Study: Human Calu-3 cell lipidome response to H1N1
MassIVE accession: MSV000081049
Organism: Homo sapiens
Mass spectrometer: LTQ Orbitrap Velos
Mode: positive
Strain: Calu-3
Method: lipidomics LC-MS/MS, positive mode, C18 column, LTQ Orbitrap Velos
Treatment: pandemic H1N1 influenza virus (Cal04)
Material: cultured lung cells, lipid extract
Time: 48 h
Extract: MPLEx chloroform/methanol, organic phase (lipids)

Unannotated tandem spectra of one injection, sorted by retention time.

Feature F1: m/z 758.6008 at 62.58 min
(175.8562, 9%)
(184.0750, 100%)
(295.3080, 13%)
(338.2029, 7%)
(351.1771, 11%)
(365.1156, 8%)
(408.4402, 15%)
(448.4429, 17%)
(472.2632, 22%)
(501.1664, 12%)
(634.6898, 26%)
(635.6309, 12%)
(698.8134, 7%)
(713.0566, 23%)
(717.3474, 18%)
(722.7471, 26%)
(723.8931, 22%)
(740.9767, 20%)

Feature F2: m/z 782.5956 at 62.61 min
(93.0686, 4%)
(95.0843, 13%)
(109.0997, 8%)
(121.0996, 5%)
(135.1147, 5%)
(146.9797, 26%)
(184.0705, 36%)
(264.2646, 22%)
(265.2681, 18%)
(294.3113, 14%)
(363.2845, 15%)
(391.3152, 100%)
(392.2869, 18%)
(393.3314, 5%)
(420.3140, 5%)
(577.5048, 8%)
(599.4883, 13%)
(723.5283, 5%)

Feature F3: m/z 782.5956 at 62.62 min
(264.2889, 32%)
(266.3337, 9%)
(363.2659, 6%)
(391.3784, 42%)
(392.3830, 100%)
(420.2707, 39%)
(446.2599, 11%)
(599.5995, 14%)
(600.6564, 17%)
(601.7194, 42%)
(602.6973, 99%)
(604.7510, 19%)
(619.8541, 11%)
(620.7056, 47%)
(641.6282, 17%)
(723.5604, 91%)
(724.4304, 6%)
(764.7587, 25%)

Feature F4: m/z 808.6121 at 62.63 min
(91.0532, 13%)
(93.0687, 26%)
(95.0844, 40%)
(97.1003, 10%)
(107.0841, 19%)
(109.0999, 17%)
(119.0842, 11%)
(121.0994, 21%)
(135.1147, 16%)
(146.9798, 51%)
(147.1152, 10%)
(184.0707, 100%)
(264.2664, 11%)
(294.3124, 33%)
(348.3578, 9%)
(363.2853, 17%)
(392.2860, 14%)
(417.3311, 66%)

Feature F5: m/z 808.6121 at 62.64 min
(183.9001, 6%)
(207.0947, 7%)
(264.2115, 28%)
(370.7054, 5%)
(460.4888, 8%)
(525.5278, 14%)
(592.0349, 5%)
(599.2115, 5%)
(603.8785, 8%)
(617.0175, 6%)
(625.5985, 20%)
(627.8019, 15%)
(628.7029, 100%)
(645.5865, 38%)
(646.7683, 46%)
(749.5323, 92%)
(765.6863, 11%)
(778.5938, 8%)

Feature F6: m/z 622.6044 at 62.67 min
(95.0844, 4%)
(97.1001, 2%)
(109.0998, 3%)
(238.2497, 5%)
(256.2600, 9%)
(266.2806, 19%)
(284.2909, 36%)
(302.3013, 7%)
(338.3374, 3%)
(586.5841, 8%)
(604.5943, 100%)
(622.6041, 6%)

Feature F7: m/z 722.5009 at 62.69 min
(183.9958, 100%)
(184.9732, 26%)
(186.0235, 4%)
(581.6610, 3%)
(704.4512, 6%)
(705.5775, 29%)

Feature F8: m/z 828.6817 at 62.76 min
(184.1025, 100%)
(489.1660, 11%)
(490.3472, 41%)
(506.4300, 12%)
(563.6735, 37%)
(576.4308, 31%)
(614.8371, 17%)
(634.9660, 29%)
(643.0918, 10%)
(688.0073, 17%)
(738.1591, 14%)
(751.6090, 17%)
(769.6567, 65%)
(785.6837, 59%)
(799.2494, 28%)
(807.2046, 19%)
(810.7639, 61%)
(811.7560, 14%)

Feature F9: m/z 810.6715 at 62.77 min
(146.9797, 2%)
(184.0707, 5%)
(252.2652, 20%)
(264.2649, 100%)
(282.2752, 9%)
(366.3685, 2%)
(384.3785, 3%)
(618.6100, 4%)
(630.6093, 14%)
(632.6251, 6%)
(648.6193, 3%)

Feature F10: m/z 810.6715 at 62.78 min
(264.2511, 3%)
(618.6798, 6%)
(630.6890, 100%)
(632.6449, 10%)
(648.6473, 46%)

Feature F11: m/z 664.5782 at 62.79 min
(289.3153, 3%)
(309.2980, 3%)
(311.3067, 4%)
(341.3062, 12%)
(363.3231, 9%)
(551.3950, 3%)
(552.3420, 12%)
(607.4959, 11%)
(608.4473, 100%)
(629.5824, 24%)
(646.6881, 7%)
(647.6030, 51%)

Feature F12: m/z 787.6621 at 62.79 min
(184.0934, 22%)
(439.3053, 9%)
(489.0297, 6%)
(535.5144, 12%)
(589.4514, 9%)
(635.3976, 17%)
(653.5363, 11%)
(663.7856, 59%)
(676.1532, 13%)
(689.5341, 13%)
(728.3593, 17%)
(731.4379, 100%)
(732.4280, 41%)
(733.3621, 10%)
(741.8170, 15%)
(745.6335, 10%)
(751.5005, 11%)
(769.3131, 44%)

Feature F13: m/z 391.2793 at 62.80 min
(133.0839, 7%)
(135.0353, 3%)
(137.1168, 4%)
(147.1891, 5%)
(148.9635, 5%)
(177.0709, 3%)
(180.1931, 8%)
(219.2105, 5%)
(227.2131, 4%)
(229.1843, 7%)
(279.2997, 5%)
(293.2703, 11%)
(294.3344, 100%)
(295.2050, 4%)
(313.2399, 3%)
(347.1914, 6%)
(355.2897, 3%)
(361.2104, 5%)

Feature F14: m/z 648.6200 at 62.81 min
(95.0844, 3%)
(109.0997, 2%)
(121.0996, 3%)
(135.1150, 2%)
(252.2652, 27%)
(264.2649, 100%)
(265.2679, 4%)
(280.2598, 6%)
(282.2752, 27%)
(298.2703, 2%)
(300.2854, 6%)
(384.3781, 2%)
(630.6092, 11%)
(648.6196, 18%)

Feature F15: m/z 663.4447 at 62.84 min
(439.1965, 6%)
(495.2591, 81%)
(551.3203, 100%)
(607.3820, 44%)
(663.4462, 6%)

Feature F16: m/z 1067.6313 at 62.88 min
(291.8189, 2%)
(330.9565, 8%)
(388.0280, 9%)
(389.0274, 9%)
(390.0294, 57%)
(391.0334, 6%)
(408.0412, 5%)
(529.4285, 3%)
(533.2964, 3%)
(726.9087, 2%)
(787.3212, 20%)
(843.3824, 84%)
(899.4442, 100%)
(917.4956, 3%)
(936.1753, 3%)
(955.5074, 95%)
(1011.5697, 20%)

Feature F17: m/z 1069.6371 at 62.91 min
(252.1398, 5%)
(298.0145, 6%)
(381.0061, 5%)
(390.0296, 8%)
(415.3303, 5%)
(521.2858, 5%)
(631.5827, 5%)
(656.4307, 5%)
(788.3318, 8%)
(789.3409, 10%)
(844.3844, 37%)
(845.3889, 61%)
(900.4453, 40%)
(901.4500, 92%)
(950.1439, 6%)
(956.5020, 27%)
(957.5122, 100%)
(1013.5693, 19%)

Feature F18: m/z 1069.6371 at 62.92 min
(956.6415, 4%)
(957.6274, 15%)
(1012.7177, 13%)
(1013.6505, 100%)
(1014.4686, 3%)

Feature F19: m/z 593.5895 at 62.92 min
(309.3222, 22%)
(310.3058, 100%)
(327.3322, 31%)

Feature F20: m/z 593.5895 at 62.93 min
(309.3481, 100%)
(310.3133, 18%)
(327.3303, 30%)
(575.6674, 10%)

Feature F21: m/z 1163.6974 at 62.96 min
(452.0165, 41%)
(559.4478, 36%)
(599.3702, 43%)
(646.6484, 65%)
(677.9473, 57%)
(880.0890, 38%)
(881.8118, 40%)
(976.9174, 54%)
(1043.5546, 35%)
(1057.4235, 67%)
(1075.4758, 50%)
(1081.5555, 44%)
(1089.3571, 57%)
(1104.0088, 61%)
(1105.9232, 77%)
(1114.6125, 33%)
(1116.9039, 50%)
(1145.5332, 100%)

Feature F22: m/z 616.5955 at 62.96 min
(238.2496, 10%)
(250.2495, 80%)
(252.2650, 13%)
(264.2648, 100%)
(268.2598, 16%)
(282.2751, 19%)
(598.5834, 4%)

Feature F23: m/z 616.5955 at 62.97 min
(250.2162, 29%)
(252.2486, 2%)
(264.2315, 39%)
(268.2767, 3%)
(282.2979, 4%)
(586.6464, 17%)
(598.6309, 100%)
(599.7450, 2%)

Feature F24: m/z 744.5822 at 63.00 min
(184.0480, 100%)
(339.3399, 4%)
(364.3690, 6%)
(367.4130, 4%)
(378.2639, 13%)
(392.3010, 11%)
(406.3074, 15%)
(480.3941, 2%)
(504.3768, 6%)
(603.5550, 45%)
(683.8505, 3%)
(684.5640, 15%)
(685.5171, 3%)
(725.6655, 4%)
(726.6339, 10%)

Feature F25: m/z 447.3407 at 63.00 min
(98.1334, 2%)
(101.9694, 3%)
(106.8815, 3%)
(149.0211, 100%)
(156.0870, 3%)
(158.1440, 3%)
(162.1535, 3%)
(184.0686, 4%)
(185.8403, 3%)
(199.9148, 4%)
(208.9419, 3%)
(264.9843, 3%)
(285.0261, 4%)
(349.3623, 8%)
(371.0551, 7%)
(428.2346, 3%)

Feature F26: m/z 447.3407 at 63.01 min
(141.1591, 17%)
(191.2475, 9%)
(194.9766, 11%)
(205.1076, 4%)
(289.1646, 100%)
(307.3726, 9%)
(325.3581, 8%)
(349.2349, 14%)
(350.4056, 9%)
(386.1839, 3%)
(388.6654, 8%)
(389.2976, 6%)
(391.3517, 10%)
(402.4799, 5%)
(411.1549, 7%)
(429.3738, 11%)
(430.1381, 3%)
(431.2219, 64%)

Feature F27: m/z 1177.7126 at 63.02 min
(548.2993, 47%)
(560.4075, 39%)
(575.2872, 33%)
(591.8651, 29%)
(599.4984, 31%)
(718.3491, 29%)
(729.9827, 30%)
(740.8290, 35%)
(797.7902, 65%)
(882.0693, 38%)
(932.0812, 29%)
(983.8307, 30%)
(990.6411, 29%)
(1047.6364, 30%)
(1089.6724, 92%)
(1117.7518, 37%)
(1147.8278, 35%)
(1159.9216, 100%)

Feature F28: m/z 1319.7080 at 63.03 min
(402.8594, 33%)
(573.3565, 30%)
(702.3887, 58%)
(748.4988, 33%)
(786.9252, 100%)
(789.6221, 29%)
(838.7061, 36%)
(908.1219, 29%)
(935.9899, 51%)
(968.8345, 29%)
(1022.9392, 47%)
(1205.2031, 33%)
(1242.1567, 35%)
(1265.2581, 40%)
(1284.6954, 42%)
(1292.5343, 43%)
(1302.5602, 77%)
(1311.0100, 52%)

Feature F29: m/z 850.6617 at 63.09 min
(124.9982, 3%)
(184.0707, 100%)
(850.6628, 100%)

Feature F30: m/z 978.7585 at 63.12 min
(548.1740, 2%)
(635.8792, 4%)
(636.9285, 5%)
(652.7767, 19%)
(653.7821, 66%)
(654.7960, 100%)
(796.8231, 36%)
(816.0934, 6%)
(816.8455, 21%)
(838.6777, 3%)
(854.6362, 3%)
(855.8140, 6%)
(891.4539, 3%)
(918.8329, 5%)
(921.0941, 3%)
(933.8976, 3%)
(960.4901, 15%)
(961.4518, 8%)

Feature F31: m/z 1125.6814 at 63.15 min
(390.7452, 28%)
(497.2651, 37%)
(546.5889, 42%)
(555.8286, 20%)
(702.6819, 24%)
(770.8685, 50%)
(856.6859, 28%)
(875.7080, 21%)
(922.3628, 20%)
(940.0491, 25%)
(955.2029, 45%)
(974.2131, 28%)
(1011.6613, 20%)
(1069.2543, 24%)
(1077.3706, 60%)
(1092.1649, 49%)
(1107.1837, 100%)
(1108.0336, 71%)

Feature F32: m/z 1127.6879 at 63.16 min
(498.5541, 14%)
(522.2900, 18%)
(567.6066, 23%)
(758.7620, 13%)
(774.9069, 21%)
(802.4319, 25%)
(955.9701, 15%)
(957.7229, 15%)
(1003.7811, 16%)
(1012.6039, 32%)
(1013.8838, 38%)
(1033.0330, 15%)
(1053.6093, 12%)
(1064.5476, 17%)
(1095.8845, 24%)
(1100.7899, 27%)
(1109.9144, 100%)
(1110.8589, 25%)

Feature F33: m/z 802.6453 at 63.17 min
(183.9941, 100%)
(185.0396, 20%)
(186.0102, 7%)
(661.6931, 5%)
(759.6735, 8%)
(784.8092, 6%)

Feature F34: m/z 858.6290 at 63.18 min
(184.0287, 19%)
(385.3073, 17%)
(474.4226, 100%)
(576.3882, 5%)
(577.5552, 3%)
(602.2714, 5%)
(735.6105, 4%)
(798.8389, 17%)
(799.7363, 12%)
(802.8918, 3%)
(815.7299, 11%)
(817.1606, 4%)
(823.5730, 3%)
(837.6780, 4%)
(839.8701, 5%)
(840.8007, 36%)
(841.5872, 3%)
(849.4071, 3%)

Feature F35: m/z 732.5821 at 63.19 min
(184.0043, 24%)
(313.3351, 6%)
(339.3284, 2%)
(341.3094, 21%)
(364.2649, 39%)
(365.3387, 3%)
(366.3192, 2%)
(369.3310, 12%)
(392.2801, 100%)
(393.2743, 11%)
(394.2858, 6%)
(420.3066, 35%)
(591.6003, 76%)
(676.2627, 6%)
(713.8955, 3%)
(714.6483, 27%)

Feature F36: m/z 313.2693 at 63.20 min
(95.0844, 12%)
(97.1000, 4%)
(103.0740, 2%)
(109.0998, 8%)
(111.1153, 1%)
(117.0896, 1%)
(123.1152, 4%)
(125.1311, 1%)
(137.1307, 2%)
(151.1457, 1%)
(165.1613, 1%)
(187.1658, 1%)
(221.2234, 1%)
(239.2334, 5%)
(257.2439, 13%)
(313.2693, 100%)

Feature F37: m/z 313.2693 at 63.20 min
(71.0740, 4%)
(81.0882, 7%)
(95.0765, 21%)
(99.0642, 2%)
(109.0254, 15%)
(111.1526, 4%)
(123.0602, 16%)
(137.0940, 14%)
(139.0627, 5%)
(151.1731, 6%)
(165.1588, 4%)
(201.1477, 2%)
(205.1862, 3%)
(221.2483, 15%)
(239.1554, 72%)
(257.2264, 100%)
(267.2436, 2%)

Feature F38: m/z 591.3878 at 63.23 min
(177.1850, 4%)
(236.2529, 7%)
(249.9383, 3%)
(273.0811, 3%)
(276.2551, 3%)
(307.2394, 3%)
(309.1113, 17%)
(323.3926, 3%)
(329.2956, 11%)
(347.2528, 17%)
(385.2265, 75%)
(441.3347, 100%)
(534.3964, 7%)
(535.4059, 39%)
(560.6971, 8%)
(571.1545, 3%)
(572.6313, 34%)
(573.7232, 15%)

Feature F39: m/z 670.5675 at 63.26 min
(268.3154, 23%)
(283.2619, 9%)
(293.3530, 5%)
(311.1537, 6%)
(312.3599, 7%)
(313.2177, 8%)
(360.3582, 4%)
(385.3108, 69%)
(414.3793, 7%)
(476.0961, 4%)
(523.5338, 7%)
(610.4318, 6%)
(611.4539, 5%)
(612.3864, 6%)
(617.6684, 4%)
(634.5972, 15%)
(652.6041, 100%)
(653.6480, 49%)

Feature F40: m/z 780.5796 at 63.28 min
(95.0844, 15%)
(97.0636, 11%)
(97.1000, 9%)
(109.0997, 12%)
(120.9645, 82%)
(121.0995, 15%)
(135.1149, 13%)
(145.9957, 14%)
(146.9796, 9%)
(164.0060, 100%)
(279.2643, 15%)
(307.2952, 34%)
(414.2686, 8%)
(469.2622, 24%)
(497.2929, 10%)
(617.5771, 22%)
(639.5591, 22%)
(737.5344, 54%)

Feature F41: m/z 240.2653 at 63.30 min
(105.1398, 5%)
(125.0378, 6%)
(133.0501, 5%)
(156.1741, 4%)
(164.0804, 3%)
(166.1009, 10%)
(170.1738, 20%)
(180.0843, 32%)
(182.1358, 22%)
(183.0905, 6%)
(183.9606, 3%)
(194.1838, 27%)
(197.0000, 11%)
(197.8123, 13%)
(204.9940, 7%)
(212.0719, 28%)
(222.2344, 100%)
(223.1172, 64%)

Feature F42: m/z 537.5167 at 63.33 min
(95.0843, 76%)
(97.0999, 43%)
(99.1154, 24%)
(109.0997, 56%)
(111.1152, 14%)
(113.1310, 16%)
(123.1151, 35%)
(125.1305, 6%)
(127.1465, 7%)
(137.1307, 13%)
(151.1460, 6%)
(221.2232, 6%)
(239.2331, 54%)
(257.2438, 20%)
(282.2749, 30%)
(297.2740, 38%)
(299.3005, 9%)
(537.5161, 100%)

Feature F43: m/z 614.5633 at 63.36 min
(95.0846, 3%)
(111.0088, 2%)
(133.0844, 13%)
(149.8085, 2%)
(177.1101, 2%)
(207.9632, 3%)
(220.1230, 2%)
(264.2645, 100%)
(521.5703, 2%)
(553.4416, 2%)
(560.3088, 2%)
(597.3664, 3%)

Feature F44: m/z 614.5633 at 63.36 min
(225.1740, 4%)
(247.2095, 5%)
(264.3291, 100%)
(265.2029, 4%)
(292.3635, 6%)
(297.2741, 5%)
(298.3167, 7%)
(313.3163, 9%)
(341.4213, 9%)
(357.1329, 3%)
(372.3784, 4%)
(373.3482, 3%)
(415.2834, 14%)
(554.6920, 3%)
(579.5618, 17%)
(596.8174, 15%)
(597.5800, 22%)
(606.3920, 4%)

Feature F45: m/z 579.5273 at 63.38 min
(95.0844, 37%)
(97.1000, 17%)
(99.0794, 1%)
(109.0998, 29%)
(111.1154, 8%)
(123.1152, 18%)
(125.1307, 3%)
(137.1306, 8%)
(151.1457, 4%)
(165.1615, 3%)
(179.1761, 1%)
(221.2232, 2%)
(239.2334, 12%)
(249.2543, 2%)
(267.2644, 7%)
(579.5256, 100%)

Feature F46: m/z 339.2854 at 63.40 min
(93.0687, 6%)
(95.0843, 19%)
(97.0636, 3%)
(97.0999, 16%)
(107.0841, 6%)
(109.0998, 13%)
(111.0789, 3%)
(111.1154, 6%)
(121.0995, 18%)
(123.1152, 6%)
(135.1149, 17%)
(139.1098, 3%)
(149.1303, 9%)
(153.1251, 3%)
(163.1457, 4%)
(247.2384, 5%)
(265.2487, 7%)
(339.2845, 100%)

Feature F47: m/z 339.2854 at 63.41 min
(81.0577, 6%)
(95.1234, 7%)
(111.1325, 2%)
(121.1231, 15%)
(123.1125, 7%)
(135.0571, 23%)
(139.1433, 4%)
(149.1221, 7%)
(151.0979, 5%)
(163.1525, 12%)
(165.1714, 9%)
(167.1733, 3%)
(177.1782, 7%)
(247.2595, 46%)
(265.1876, 100%)
(266.2711, 7%)
(283.2878, 4%)
(321.3422, 8%)

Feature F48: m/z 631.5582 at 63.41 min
(95.0843, 21%)
(105.0686, 11%)
(109.0998, 13%)
(119.0840, 15%)
(121.0995, 27%)
(131.0838, 10%)
(133.0993, 25%)
(135.1149, 17%)
(145.0992, 11%)
(147.1148, 10%)
(189.1612, 12%)
(203.1764, 41%)
(217.1919, 31%)
(231.2075, 10%)
(264.2648, 16%)
(297.2534, 25%)
(315.2638, 100%)
(389.3000, 11%)

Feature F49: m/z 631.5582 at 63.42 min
(203.1412, 6%)
(217.2009, 8%)
(231.2303, 3%)
(264.2544, 4%)
(265.2857, 4%)
(297.2537, 13%)
(299.3049, 4%)
(315.2370, 49%)
(317.2905, 4%)
(333.3171, 3%)
(341.3538, 3%)
(371.2744, 5%)
(373.3397, 3%)
(389.3020, 43%)
(391.3134, 100%)
(407.4346, 3%)
(539.6286, 7%)
(613.6169, 68%)

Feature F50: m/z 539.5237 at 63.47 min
(127.1667, 20%)
(129.1159, 12%)
(150.0092, 10%)
(156.1097, 12%)
(213.2079, 8%)
(223.1792, 14%)
(225.9200, 14%)
(227.2630, 8%)
(255.2589, 32%)
(282.2763, 100%)
(298.1231, 13%)
(299.2044, 13%)
(301.1071, 28%)
(389.2864, 9%)
(477.6505, 22%)
(483.9760, 30%)
(511.2367, 25%)
(523.2659, 14%)

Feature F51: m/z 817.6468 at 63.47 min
(184.0039, 100%)
(185.0522, 12%)
(186.0018, 4%)
(508.3671, 3%)
(525.7088, 2%)
(561.5680, 2%)
(562.4025, 2%)
(799.9266, 6%)
(800.9456, 3%)

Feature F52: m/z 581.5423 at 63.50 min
(95.0843, 100%)
(96.0876, 21%)
(97.0999, 66%)
(109.0998, 69%)
(110.1030, 19%)
(111.1155, 32%)
(123.1152, 36%)
(124.1184, 13%)
(125.1311, 10%)
(137.1304, 14%)
(239.2332, 34%)
(240.2364, 15%)
(257.2439, 7%)
(267.2645, 10%)
(268.2668, 12%)
(313.2689, 28%)
(487.1156, 11%)
(525.0932, 14%)

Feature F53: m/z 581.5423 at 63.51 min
(137.1057, 4%)
(239.2188, 16%)
(240.2662, 9%)
(250.2779, 2%)
(257.2816, 6%)
(267.3065, 8%)
(268.2987, 9%)
(269.2991, 3%)
(313.2536, 60%)
(525.2303, 4%)
(563.6069, 100%)

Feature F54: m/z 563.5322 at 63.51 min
(121.1130, 6%)
(123.1464, 7%)
(135.0681, 12%)
(137.1296, 7%)
(149.1613, 10%)
(151.1620, 6%)
(163.1925, 9%)
(177.1309, 11%)
(179.1409, 4%)
(191.1669, 7%)
(205.2533, 8%)
(207.2358, 4%)
(219.2063, 8%)
(239.2696, 5%)
(281.3381, 4%)
(289.2930, 52%)
(297.3369, 13%)
(307.2812, 100%)

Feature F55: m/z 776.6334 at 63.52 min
(183.9777, 100%)
(184.9755, 33%)
(186.0009, 9%)
(392.3004, 2%)
(591.5663, 16%)
(652.7340, 3%)
(776.6340, 7%)

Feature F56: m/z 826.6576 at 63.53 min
(183.9646, 100%)
(492.4389, 4%)
(505.7723, 2%)
(641.6713, 3%)
(644.6660, 5%)
(666.3452, 3%)
(685.7115, 4%)
(741.6350, 2%)
(766.6324, 7%)
(767.6406, 12%)
(783.6421, 5%)
(785.0238, 2%)
(796.0245, 4%)
(804.2612, 3%)
(817.1620, 6%)

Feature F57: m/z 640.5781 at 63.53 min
(93.0348, 5%)
(95.0841, 9%)
(123.1656, 5%)
(147.1145, 7%)
(221.0965, 6%)
(264.2636, 18%)
(266.2801, 23%)
(283.2592, 29%)
(284.2908, 32%)
(311.2908, 11%)
(370.6968, 6%)
(395.0899, 100%)
(404.0040, 5%)
(450.2801, 5%)
(529.1653, 9%)
(579.7758, 6%)
(585.2373, 7%)
(622.6036, 19%)

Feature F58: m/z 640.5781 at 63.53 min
(264.1447, 9%)
(264.7827, 3%)
(298.3500, 6%)
(313.3599, 12%)
(328.2089, 4%)
(367.3840, 6%)
(395.1947, 7%)
(416.4734, 7%)
(440.9193, 4%)
(487.3638, 5%)
(489.5667, 5%)
(529.2670, 9%)
(585.3345, 8%)
(598.4067, 4%)
(605.5569, 35%)
(622.6808, 100%)
(623.5405, 15%)
(632.6608, 4%)

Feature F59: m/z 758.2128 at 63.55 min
(149.0427, 53%)
(184.0706, 15%)
(221.0811, 44%)
(225.0395, 25%)
(239.0915, 18%)
(281.0471, 88%)
(299.0574, 100%)
(339.2845, 34%)
(341.0131, 39%)
(355.0650, 59%)
(359.0232, 60%)
(364.2560, 11%)
(367.3156, 72%)
(392.2870, 13%)
(395.3463, 69%)
(415.0310, 71%)
(429.0824, 39%)
(503.1003, 17%)

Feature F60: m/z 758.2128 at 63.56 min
(221.0532, 5%)
(265.0902, 3%)
(267.0622, 2%)
(281.0368, 92%)
(299.0492, 3%)
(339.2862, 4%)
(341.0262, 17%)
(355.0856, 15%)
(364.2626, 34%)
(367.3781, 13%)
(392.3282, 42%)
(395.3730, 13%)
(415.0452, 8%)
(420.3421, 20%)
(429.1226, 56%)
(503.1111, 100%)
(740.7477, 20%)
